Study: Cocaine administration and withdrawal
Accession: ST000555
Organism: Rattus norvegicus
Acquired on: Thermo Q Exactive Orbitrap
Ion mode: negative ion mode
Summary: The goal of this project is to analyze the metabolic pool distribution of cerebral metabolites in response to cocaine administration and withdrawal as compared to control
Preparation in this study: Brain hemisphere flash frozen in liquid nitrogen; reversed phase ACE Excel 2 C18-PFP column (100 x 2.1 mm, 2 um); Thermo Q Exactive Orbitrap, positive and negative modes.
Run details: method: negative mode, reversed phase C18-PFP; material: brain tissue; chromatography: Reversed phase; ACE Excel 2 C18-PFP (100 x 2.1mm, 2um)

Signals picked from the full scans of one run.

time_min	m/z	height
5.39	709.8	3.9e4
5.39	734.5	3.7e4
5.39	793.7	3.7e4
5.39	760.7	3.6e4
5.39	582.5	3.5e5
5.39	537.6	9.5e4
5.39	717.6	8.5e4
5.39	638.4	6.8e4
5.39	816.2	3.8e4
5.40	546.7	2.3e5
5.40	291.3	1.0e5
5.40	313.2	7.4e4
5.41	267.3	4.5e6
5.41	609.7	7.4e4
5.41	661.0	6.3e4
5.41	329.3	1.2e7
5.41	659.1	1.1e5
5.41	658.3	6.5e4
5.41	660.5	6.0e4
5.41	412.9	4.0e4
5.42	221.2	1.4e5
5.42	888.7	9.1e4
5.42	522.2	6.7e5
5.42	286.5	1.2e5
5.42	544.3	9.2e4
5.42	759.6	5.0e4
5.42	381.3	4.2e4
5.42	446.5	4.1e4
5.43	305.3	8.8e6
5.43	597.4	2.0e5
5.43	559.7	1.6e5
5.43	598.5	1.5e5
5.43	698.5	1.1e5
5.43	903.5	4.7e4
5.43	458.2	4.3e4
5.43	789.5	3.8e4
5.43	740.7	3.8e4
5.43	897.2	3.6e4
5.44	255.3	6.6e7
5.44	511.0	6.9e6
